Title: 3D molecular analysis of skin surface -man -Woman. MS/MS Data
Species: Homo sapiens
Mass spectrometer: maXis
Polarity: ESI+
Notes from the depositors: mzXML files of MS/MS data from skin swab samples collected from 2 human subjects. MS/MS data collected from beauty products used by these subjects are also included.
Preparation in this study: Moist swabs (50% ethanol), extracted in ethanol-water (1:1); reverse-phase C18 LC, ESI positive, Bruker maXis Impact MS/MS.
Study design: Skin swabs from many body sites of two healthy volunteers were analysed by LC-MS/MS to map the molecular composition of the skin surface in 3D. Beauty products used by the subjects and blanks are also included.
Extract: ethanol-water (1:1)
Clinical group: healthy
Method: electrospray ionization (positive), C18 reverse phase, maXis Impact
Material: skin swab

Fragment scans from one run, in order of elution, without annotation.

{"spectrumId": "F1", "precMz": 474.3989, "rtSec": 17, "peaks": {"211.0221": 547, "224.0611": 487, "233.9865": 434, "275.9846": 374, "292.9897": 374, "296.1935": 391, "297.0263": 374, "299.0566": 417, "316.2133": 382, "324.0570": 400, "329.9115": 547, "331.1959": 382, "345.2189": 365, "353.0121": 434, "355.9456": 460, "358.2508": 391, "362.0083": 374, "365.1044": 400, "366.9670": 382, "369.1193": 408, "380.9421": 408, "384.9883": 408, "386.0041": 999, "387.0957": 478, "435.0429": 495, "436.0396": 382, "469.0322": 530, "472.1749": 443}}

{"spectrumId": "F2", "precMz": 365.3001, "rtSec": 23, "peaks": {"95.0574": 524, "124.1093": 445, "129.1022": 475, "130.9926": 405, "132.9540": 495, "146.0755": 435, "160.1315": 999, "161.1353": 672, "166.0859": 425, "167.9427": 465, "173.1217": 455, "198.0425": 445, "198.9958": 415, "199.0379": 495, "215.1081": 445, "219.1340": 455, "225.1756": 425, "232.1511": 919, "245.0909": 534, "260.0512": 425, "273.0425": 455, "273.1346": 435, "274.0958": 603, "275.0520": 495, "278.0502": 405, "287.0580": 405, "335.1610": 534, "359.6670": 475}}

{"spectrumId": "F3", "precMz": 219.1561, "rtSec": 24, "peaks": {"95.0574": 289, "112.8807": 352, "114.0550": 872, "128.0507": 237, "129.0457": 214, "129.1655": 272, "130.0513": 277, "132.1015": 999, "139.0243": 231, "142.1174": 289, "156.0780": 220, "161.0115": 254, "172.8416": 242, "173.1296": 716, "175.0267": 323, "176.1189": 237, "177.0102": 306, "180.0469": 306, "186.0775": 502, "188.8077": 341, "200.0132": 225, "201.0071": 300, "201.1248": 312, "202.1277": 346, "204.0874": 479, "205.0798": 231, "217.1056": 410, "217.1471": 266}}

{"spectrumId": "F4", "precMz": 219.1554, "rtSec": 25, "peaks": {"100.0354": 189, "110.0738": 159, "114.0540": 168, "123.0475": 218, "128.0508": 202, "129.0187": 151, "130.0719": 206, "132.0987": 319, "135.0411": 193, "144.9570": 172, "154.9328": 185, "154.9936": 151, "162.0182": 206, "163.1498": 151, "173.1287": 365, "176.1209": 999, "177.0014": 159, "179.0977": 218, "185.0776": 159, "187.0953": 168, "198.0706": 260, "199.0605": 176, "200.0838": 172, "201.1292": 159, "202.1438": 168, "204.0902": 327, "217.1042": 399, "217.1841": 172}}

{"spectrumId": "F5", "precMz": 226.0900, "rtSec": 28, "peaks": {"97.0839": 428, "101.0391": 285, "103.0937": 327, "111.1180": 470, "112.0619": 386, "113.9637": 285, "114.9665": 336, "116.0683": 512, "120.1291": 453, "121.0816": 999, "130.9995": 369, "137.0954": 386, "142.0890": 252, "147.0633": 394, "154.0536": 369, "157.9908": 361, "163.1041": 361, "166.0834": 663, "167.0697": 277, "167.8396": 168, "175.0384": 311, "182.9531": 294, "189.0156": 403, "196.8989": 436, "207.0538": 420, "208.0773": 394, "209.0890": 336, "211.1717": 319}}

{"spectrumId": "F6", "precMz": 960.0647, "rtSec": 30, "peaks": {"175.1198": 999, "176.0957": 633, "229.1527": 882, "313.1164": 583, "336.8427": 350, "367.1249": 450, "423.0183": 733, "433.0927": 500, "505.1608": 483, "515.9023": 583, "527.2457": 350, "537.8536": 416, "543.1138": 167, "548.8702": 416, "619.9583": 633, "633.9844": 683, "677.8280": 633, "750.9043": 483, "750.9424": 316, "752.3882": 949, "755.6450": 533, "784.8706": 366, "795.8075": 416, "820.3290": 799, "872.8499": 666, "925.2986": 799, "957.9852": 566, "958.0406": 450}}

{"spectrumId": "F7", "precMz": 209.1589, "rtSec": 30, "peaks": {"115.0369": 252, "118.0639": 351, "121.0382": 229, "128.0418": 351, "137.8794": 107, "151.0770": 282, "152.0706": 412, "161.0066": 290, "173.0851": 351, "182.8966": 381, "189.0102": 359, "195.1263": 549, "202.1099": 465, "207.0624": 999, "207.1498": 351}}

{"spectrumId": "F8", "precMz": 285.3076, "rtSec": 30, "peaks": {"111.1118": 422, "113.0288": 505, "126.0880": 360, "126.1349": 484, "135.1174": 422, "139.1112": 309, "142.9538": 453, "145.1223": 999, "149.1290": 381, "153.1288": 381, "159.1359": 433, "165.0924": 391, "173.1453": 412, "185.1642": 453, "194.0000": 288, "196.8710": 381, "198.1378": 360, "202.9623": 453, "223.0933": 360, "226.0675": 381, "226.9500": 453, "235.0889": 505, "239.0229": 618, "244.9369": 474, "246.9356": 453, "266.1388": 381, "266.2492": 412, "267.0356": 453}}

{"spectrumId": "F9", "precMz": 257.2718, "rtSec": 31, "peaks": {"86.0151": 323, "103.0775": 999, "104.0805": 400, "133.0836": 571, "149.0610": 285, "151.1529": 438, "195.1186": 333, "196.9464": 190, "201.1859": 352, "207.1369": 657, "213.9889": 380, "216.2011": 380, "221.0412": 371, "223.0487": 361, "237.2204": 228, "239.0444": 466, "239.1566": 428, "242.1496": 200, "255.1107": 380}}

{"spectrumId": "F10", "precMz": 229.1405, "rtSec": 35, "peaks": {"81.0039": 115, "84.1064": 250, "116.0681": 668, "117.0090": 304, "118.0853": 655, "130.1264": 277, "136.9441": 371, "157.0992": 358, "181.0526": 351, "183.1120": 999, "183.2129": 81, "184.1152": 290, "189.9526": 270, "193.1585": 338, "194.1554": 344, "196.0594": 392, "199.0017": 290, "207.9570": 169, "210.0484": 223, "227.0671": 554, "227.1181": 270}}

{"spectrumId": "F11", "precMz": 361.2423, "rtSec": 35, "peaks": {"131.0042": 687, "154.9937": 406, "157.0294": 765, "159.0959": 921, "199.1729": 718, "213.0876": 656, "216.8836": 687, "227.0641": 733, "227.1691": 624, "230.1090": 999, "230.8823": 234, "243.0487": 687, "250.0917": 733, "257.9859": 296, "260.1575": 656, "266.0709": 593, "268.9285": 624, "271.0506": 343, "271.8834": 343, "287.0786": 577, "299.2554": 250, "325.2285": 562, "335.9853": 687, "343.2021": 421, "344.1797": 500, "347.3138": 343}}

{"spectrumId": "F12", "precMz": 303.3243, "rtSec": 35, "peaks": {"116.0745": 178, "123.0410": 466, "129.0866": 166, "141.0568": 466, "147.0741": 999, "157.0618": 555, "169.0511": 466, "175.0680": 544, "177.0081": 355, "189.1280": 377, "212.9976": 377, "214.0331": 444, "219.1312": 544, "223.9056": 100, "229.1077": 355, "230.0545": 133, "231.2241": 178, "285.2712": 344, "286.7314": 122, "288.1600": 455}}

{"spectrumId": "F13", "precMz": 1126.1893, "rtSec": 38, "peaks": {"132.0790": 447, "159.0781": 342, "167.8499": 315, "188.0759": 333, "189.0785": 482, "198.8555": 403, "205.0965": 999, "206.0813": 324, "206.2642": 193, "223.1972": 245, "349.1143": 394, "482.1490": 237, "595.8443": 289, "882.4056": 307, "886.8328": 280, "900.7898": 289, "922.0022": 263, "922.6307": 184, "923.0176": 228, "928.8913": 263, "948.5292": 202, "950.3564": 254, "969.3450": 307, "977.9201": 350, "991.2444": 272, "1007.4183": 289, "1054.0923": 324, "1083.4841": 254}}

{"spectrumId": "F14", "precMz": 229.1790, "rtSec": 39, "peaks": {"113.9581": 619, "115.0475": 450, "116.0668": 577, "117.9374": 563, "122.1132": 493, "128.9485": 661, "131.0039": 281, "134.0392": 732, "139.0431": 788, "145.1606": 493, "163.9427": 760, "165.8423": 450, "169.0844": 591, "169.9991": 281, "181.0014": 999, "183.1116": 563, "185.9805": 521, "186.1266": 338, "188.0837": 774, "189.1359": 760, "190.9602": 577, "199.0013": 563, "199.9991": 605, "210.0452": 577, "210.0827": 535, "216.1366": 703, "227.0727": 549, "227.1747": 746}}

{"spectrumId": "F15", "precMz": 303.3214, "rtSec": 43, "peaks": {"117.0908": 260, "123.1138": 197, "188.0184": 122, "210.9780": 266, "242.9803": 128, "244.1636": 340, "256.0270": 255, "261.2627": 266, "261.8194": 106, "261.9676": 85, "262.0835": 64, "262.1351": 69, "262.1673": 64, "285.1161": 223, "285.2762": 999, "286.2866": 218}}

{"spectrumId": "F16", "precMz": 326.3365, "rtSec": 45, "peaks": {"109.1009": 150, "115.0241": 138, "127.1449": 106, "149.1361": 138, "160.1340": 103, "163.1422": 147, "170.9813": 135, "187.7783": 100, "187.9065": 91, "190.0676": 88, "191.1749": 123, "200.8895": 112, "204.0836": 129, "220.8696": 156, "229.0141": 191, "229.0352": 106, "236.9476": 94, "236.9997": 109, "244.9414": 103, "245.0161": 109, "249.2735": 120, "251.2382": 103, "267.2644": 220, "268.2812": 132, "283.1068": 135, "285.2788": 999, "286.2801": 414, "291.0536": 185}}

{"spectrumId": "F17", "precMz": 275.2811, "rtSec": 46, "peaks": {"113.0691": 209, "119.0455": 223, "133.9657": 263, "145.0725": 182, "152.9939": 196, "183.0744": 290, "184.9478": 250, "188.9802": 270, "189.1198": 230, "196.9967": 297, "203.1241": 230, "213.0266": 364, "222.9924": 270, "229.0234": 61, "231.1181": 243, "257.2436": 999, "258.2448": 364, "259.2579": 283, "273.0987": 230, "273.2195": 331}}

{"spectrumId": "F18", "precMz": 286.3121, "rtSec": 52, "peaks": {"89.0629": 999, "100.0335": 860, "110.9126": 569, "124.0473": 876, "126.8983": 476, "153.0033": 707, "155.0655": 753, "158.9202": 615, "166.0194": 815, "180.9963": 569, "183.0986": 969, "185.1860": 830, "190.8450": 676, "191.1668": 630, "192.9732": 676, "201.1831": 523, "205.0373": 922, "218.2278": 661, "225.1639": 507, "226.0623": 615, "227.0267": 722, "227.0670": 569, "227.1180": 630, "239.0199": 599, "251.7528": 599, "255.1076": 599, "268.9708": 769, "269.1830": 707}}

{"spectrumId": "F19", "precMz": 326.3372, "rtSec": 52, "peaks": {"109.0968": 115, "154.9788": 98, "155.1572": 138, "177.1643": 158, "185.1589": 146, "193.9918": 149, "199.2094": 95, "201.1803": 166, "205.9815": 112, "228.9179": 115, "232.9642": 92, "236.0389": 106, "239.0138": 109, "240.2336": 112, "245.8643": 121, "255.0663": 146, "267.2669": 454, "268.2729": 129, "269.0459": 89, "283.2510": 66, "284.0285": 106, "284.8740": 141, "285.2372": 129, "285.2750": 999, "286.2819": 276, "291.1931": 138, "303.2896": 181, "308.1818": 106}}

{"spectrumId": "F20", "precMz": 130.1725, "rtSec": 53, "peaks": {"110.9692": 444, "113.0182": 971, "113.9659": 999, "117.0175": 139, "120.0430": 139}}

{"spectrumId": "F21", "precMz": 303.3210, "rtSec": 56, "peaks": {"100.0614": 267, "139.1090": 175, "151.8192": 252, "188.0650": 244, "203.0533": 267, "213.2301": 99, "242.9991": 290, "257.0407": 305, "257.0917": 259, "257.2413": 282, "265.1758": 343, "267.0229": 244, "267.1627": 297, "267.2635": 343, "285.2774": 999, "286.2801": 191, "287.7669": 206, "301.0828": 191}}

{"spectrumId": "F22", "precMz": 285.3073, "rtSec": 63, "peaks": {"100.0375": 465, "103.0756": 593, "125.1313": 511, "130.1309": 511, "143.1061": 558, "144.8732": 651, "153.1313": 546, "156.1478": 453, "167.1366": 534, "173.1559": 593, "178.9647": 500, "192.9787": 581, "201.1831": 813, "205.1912": 465, "215.1900": 383, "226.0815": 476, "229.1167": 999, "229.1528": 349, "233.1586": 442, "237.7847": 569, "239.0230": 476, "243.0455": 442, "243.2223": 558, "247.2426": 511, "266.2623": 442, "267.0682": 349, "282.9095": 442, "283.1172": 349}}

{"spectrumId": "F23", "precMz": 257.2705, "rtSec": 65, "peaks": {"95.0536": 818, "103.0756": 836, "109.1010": 999, "114.0892": 981, "115.8795": 872, "117.0930": 763, "120.0573": 654, "125.9854": 200, "131.1044": 745, "135.1199": 600, "145.1177": 745, "157.1142": 836, "165.0875": 472, "173.1570": 872, "184.9830": 727, "187.1900": 109, "193.1211": 200, "196.9801": 799, "197.1868": 944, "205.1770": 799, "219.0165": 563, "223.0490": 399, "237.2185": 309, "239.2324": 799}}

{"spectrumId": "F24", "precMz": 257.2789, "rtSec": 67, "peaks": {"111.9524": 999, "117.0670": 671, "125.1290": 609, "135.9189": 609, "136.8974": 468, "145.1175": 812, "177.9384": 297, "178.9672": 593, "181.9773": 655, "197.0189": 593, "219.2106": 624, "221.9267": 515, "223.0397": 453, "223.1675": 468, "228.0485": 765, "239.1429": 952, "241.0082": 734, "255.0757": 453, "255.1993": 781}}

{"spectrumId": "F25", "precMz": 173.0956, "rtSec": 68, "peaks": {"114.0888": 848, "115.0369": 999, "115.0967": 848, "128.0192": 980, "130.9630": 773, "140.1058": 848, "140.1223": 358, "155.0629": 735, "155.1026": 829, "158.1283": 754}}

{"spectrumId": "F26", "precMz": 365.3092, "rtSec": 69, "peaks": {"102.0899": 523, "114.0870": 555, "142.1246": 666, "160.1329": 587, "161.1329": 618, "174.1523": 523, "183.1147": 666, "188.0020": 634, "191.9048": 444, "202.9000": 587, "227.1059": 507, "232.1526": 539, "232.1811": 491, "251.1090": 761, "274.0135": 745, "275.0125": 634, "275.0786": 682, "291.0028": 999, "322.2386": 396, "326.1584": 666, "363.3144": 634}}

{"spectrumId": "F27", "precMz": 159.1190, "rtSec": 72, "peaks": {"100.9352": 534, "112.0241": 511, "113.0204": 329, "113.0924": 488, "116.9752": 363, "118.9175": 386, "129.9381": 306, "140.0353": 386, "141.9574": 999, "143.1038": 704, "144.9619": 204, "157.0917": 420}}

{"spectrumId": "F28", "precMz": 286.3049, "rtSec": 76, "peaks": {"108.8767": 823, "108.9307": 235, "112.9867": 999, "113.0671": 411, "116.9618": 784, "122.8315": 255, "122.9263": 568, "134.9974": 705, "147.0491": 902, "153.1265": 803, "155.8423": 803, "167.1445": 803, "168.1520": 510, "177.1618": 803, "180.8680": 529, "193.9807": 960, "193.9903": 862, "195.9704": 627, "226.2195": 607, "240.9068": 646, "243.2319": 549, "254.9268": 902, "270.1833": 705, "284.2942": 646}}

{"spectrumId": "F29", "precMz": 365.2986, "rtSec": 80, "peaks": {"160.1351": 999, "161.1347": 770, "179.9618": 672, "232.1520": 688, "233.1489": 802, "243.2131": 754, "251.0966": 524, "264.9231": 606, "277.1653": 393, "303.7682": 491, "308.1016": 639, "329.9142": 950}}

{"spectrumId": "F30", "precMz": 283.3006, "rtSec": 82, "peaks": {"98.9874": 607, "103.0696": 567, "110.0718": 635, "117.0887": 594, "153.1278": 567, "177.1591": 405, "180.9295": 594, "181.1571": 554, "185.9261": 405, "187.1737": 540, "188.9831": 729, "191.1834": 554, "192.9816": 904, "205.0916": 567, "224.1351": 648, "227.1122": 594, "234.9885": 526, "237.9476": 432, "239.0263": 567, "240.0549": 526, "243.0922": 446, "249.2421": 567, "263.2319": 621, "263.9621": 486, "265.0722": 486, "265.2503": 999, "266.2430": 432, "280.9848": 756}}

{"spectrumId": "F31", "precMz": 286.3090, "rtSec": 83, "peaks": {"90.9509": 476, "109.0990": 534, "111.0783": 500, "111.1148": 813, "117.0306": 709, "125.1380": 534, "130.9996": 674, "139.1082": 592, "149.1316": 511, "159.1375": 627, "190.9936": 500, "191.9711": 534, "193.0811": 511, "193.9975": 941, "201.1804": 999, "203.0930": 523, "214.8429": 488, "215.2018": 616, "219.0901": 523, "225.1879": 697, "225.9590": 500, "238.0120": 500, "238.9370": 592, "241.0889": 650, "247.2487": 604, "268.2599": 685, "270.1144": 569, "283.1038": 557}}

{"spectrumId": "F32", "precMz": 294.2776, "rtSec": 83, "peaks": {"81.0236": 95, "85.9469": 43, "142.1248": 150, "153.1240": 112, "160.1330": 999, "160.1745": 49, "161.1352": 89, "165.0543": 86, "177.0849": 121, "177.1353": 81, "233.2377": 92, "237.2175": 81, "246.8608": 89, "247.1079": 187, "253.8665": 130, "275.1382": 107}}

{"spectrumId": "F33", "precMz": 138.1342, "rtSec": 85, "peaks": {"98.9537": 999, "106.1304": 130, "128.0846": 130, "128.9826": 912, "136.1047": 956}}

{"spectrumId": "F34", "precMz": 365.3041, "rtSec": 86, "peaks": {"128.8922": 899, "172.9753": 379, "175.7897": 260, "192.9014": 579, "228.7886": 559, "232.1538": 639, "264.0137": 100, "277.1487": 360, "290.9725": 719, "291.9815": 999, "363.1592": 539, "363.2350": 699}}

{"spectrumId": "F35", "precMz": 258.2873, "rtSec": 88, "peaks": {"77.8770": 999, "85.0324": 509, "100.1390": 641, "117.0973": 660, "130.0516": 980, "149.0854": 848, "201.1860": 546, "221.1923": 735, "223.0548": 923, "223.2005": 264, "236.7794": 377, "238.0458": 528, "239.1463": 490, "239.9533": 773, "240.0579": 302, "250.0036": 509}}

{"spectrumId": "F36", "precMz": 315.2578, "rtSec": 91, "peaks": {"105.0345": 785, "126.8983": 856, "130.9973": 999, "139.0292": 714, "167.9971": 892, "183.0394": 339, "195.1744": 963, "205.0231": 821, "221.0325": 874, "230.1964": 678, "236.9509": 767, "248.8784": 660, "253.9997": 821, "262.1932": 607, "271.2570": 696, "281.0650": 856, "313.3069": 607}}

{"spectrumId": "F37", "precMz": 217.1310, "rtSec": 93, "peaks": {"121.0624": 547, "125.9876": 438, "128.9849": 506, "129.0956": 684, "130.9427": 465, "132.9267": 328, "132.9818": 520, "156.9745": 506, "162.1374": 424, "174.9280": 766, "174.9912": 780, "177.0028": 698, "178.9275": 506, "183.1068": 520, "183.1875": 137, "188.0895": 533, "191.0623": 670, "193.0009": 479, "193.1613": 999, "194.0279": 739, "194.9965": 602, "196.9772": 561, "198.9512": 547, "199.0971": 356, "200.9434": 424, "212.9715": 602, "215.0588": 561}}

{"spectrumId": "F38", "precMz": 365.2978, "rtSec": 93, "peaks": {"127.0957": 530, "137.1118": 469, "160.1315": 806, "161.1481": 505, "181.0740": 421, "221.2811": 698, "232.1528": 999, "232.1813": 542, "269.0623": 397, "287.8242": 505, "305.0562": 313, "306.0337": 614}}

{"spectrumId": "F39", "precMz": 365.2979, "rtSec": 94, "peaks": {"100.9911": 548, "102.0900": 376, "123.0410": 462, "131.0679": 440, "142.1224": 387, "143.1229": 419, "160.1307": 934, "171.0492": 322, "203.1043": 344, "224.9998": 344, "230.0545": 397, "232.0812": 429, "232.1611": 999, "233.1556": 419, "237.0030": 473, "262.1062": 247, "273.0232": 634, "274.0302": 451, "277.2117": 344, "282.0902": 355, "289.9958": 516, "300.0339": 644, "300.8790": 333, "307.1278": 580, "330.8981": 344, "331.9161": 473, "348.9549": 397, "349.2226": 408}}

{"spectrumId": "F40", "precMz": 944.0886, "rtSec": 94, "peaks": {"208.0000": 999, "277.0858": 469, "439.9491": 775, "482.8140": 122, "664.9844": 897, "684.1641": 367, "728.6173": 122, "803.2639": 489, "825.8276": 265, "840.7167": 408}}

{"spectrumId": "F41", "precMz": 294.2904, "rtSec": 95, "peaks": {"98.0965": 200, "100.0733": 241, "103.0514": 164, "120.0822": 292, "124.1092": 256, "124.9689": 200, "131.0361": 169, "138.8744": 287, "142.1271": 272, "143.1300": 272, "160.1333": 999, "162.0639": 236, "166.0838": 236, "178.9195": 164, "182.0769": 225, "202.9767": 179, "206.0673": 195, "206.9252": 282, "225.0953": 251, "230.0726": 169, "237.2206": 200, "242.8936": 231, "250.9516": 205, "253.1884": 195, "255.0187": 354, "263.8941": 236, "292.0879": 446, "292.1244": 210}}

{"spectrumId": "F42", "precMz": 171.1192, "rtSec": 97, "peaks": {"97.9251": 260, "114.0935": 619, "118.9805": 999, "125.9855": 919, "132.0015": 899, "153.0921": 559, "153.9526": 899}}

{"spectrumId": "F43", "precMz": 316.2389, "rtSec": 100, "peaks": {"102.0901": 634, "110.0593": 999, "144.0721": 714, "166.0093": 238, "176.0907": 428, "194.9911": 808, "216.1239": 650, "219.1374": 634, "224.7493": 793, "226.0100": 745, "228.9634": 682, "238.9740": 761, "241.9983": 539, "251.2450": 95, "255.0380": 238, "265.0690": 745}}

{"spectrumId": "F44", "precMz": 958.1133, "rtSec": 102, "peaks": {"115.0286": 999, "195.2079": 386, "217.0949": 931, "384.8821": 545, "426.7805": 999, "433.1557": 704, "446.8256": 704, "458.8474": 522, "468.0794": 726, "546.5659": 636, "554.1567": 613, "555.9429": 749, "558.8370": 431, "564.2458": 454, "577.8840": 954, "615.6808": 636, "622.6577": 545, "668.9011": 999, "685.7584": 704, "703.8915": 681, "710.6921": 885, "764.2920": 863, "789.8080": 659, "807.6584": 681, "881.1785": 795, "891.5582": 681, "923.0076": 477, "924.0901": 386}}

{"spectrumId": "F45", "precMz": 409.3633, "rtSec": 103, "peaks": {"97.1175": 629, "143.0706": 166, "160.1444": 981, "202.0933": 703, "218.1752": 833, "265.0885": 648, "323.2151": 555, "329.8567": 999, "334.9796": 426, "348.1342": 592, "384.2499": 962, "390.2609": 555, "404.0853": 370, "407.0951": 629}}

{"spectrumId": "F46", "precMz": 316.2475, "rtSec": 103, "peaks": {"102.0892": 568, "128.9918": 536, "181.0661": 578, "216.1258": 999, "229.0356": 589, "255.1302": 442, "257.0313": 368, "258.0692": 547, "283.2647": 431, "290.8404": 189, "296.1929": 526, "297.9387": 315, "299.0974": 147, "299.2557": 347, "299.7654": 284, "314.1143": 473}}

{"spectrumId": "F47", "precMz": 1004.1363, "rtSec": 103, "peaks": {"612.3376": 299, "658.8669": 197, "676.9797": 153, "685.1644": 241, "704.9530": 168, "718.1437": 248, "732.8568": 153, "733.7944": 328, "738.7567": 131, "749.8699": 233, "782.0535": 248, "805.2001": 226, "821.8643": 124, "842.1547": 139, "909.4847": 277, "927.7958": 292, "943.9857": 999, "944.0931": 80, "944.9995": 460, "947.4835": 117, "982.6823": 153, "991.3035": 292}}

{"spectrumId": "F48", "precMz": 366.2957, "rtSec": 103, "peaks": {"119.0478": 274, "119.0673": 177, "131.0635": 596, "159.0383": 742, "160.0815": 355, "160.1348": 677, "175.1256": 435, "183.0504": 322, "187.0758": 613, "229.7620": 999, "232.1555": 838, "245.7960": 548, "257.0983": 484, "271.8672": 822, "272.8984": 613, "277.8152": 693, "281.0052": 661, "306.0061": 532, "307.0966": 516, "326.9393": 500, "347.3104": 129}}

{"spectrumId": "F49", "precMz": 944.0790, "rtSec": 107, "peaks": {"385.9016": 452, "391.8664": 471, "594.3890": 679, "594.5637": 999, "656.0755": 490, "665.9652": 773, "709.7690": 358, "723.8716": 565, "724.1072": 94, "734.3549": 584, "782.7991": 471, "784.6263": 754, "800.6943": 113, "812.8920": 584, "824.7474": 471, "828.6725": 792, "887.0892": 528, "889.8592": 792}}

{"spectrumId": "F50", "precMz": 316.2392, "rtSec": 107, "peaks": {"102.0881": 899, "139.0410": 899, "183.1014": 839, "216.1224": 799, "217.0098": 839, "223.0371": 759, "240.3017": 100, "269.3301": 540, "280.9784": 999}}

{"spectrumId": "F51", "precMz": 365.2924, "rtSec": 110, "peaks": {"105.1202": 742, "131.0680": 545, "142.1200": 696, "151.1090": 696, "160.1319": 605, "167.0726": 590, "181.0794": 454, "190.1310": 318, "218.7840": 757, "232.1468": 514, "233.0828": 923, "245.0663": 757, "249.1580": 621, "251.1124": 151, "272.0968": 742, "285.2810": 318, "303.1200": 484, "303.2829": 575, "305.1467": 560, "305.7588": 545, "328.1889": 999, "347.0692": 711}}
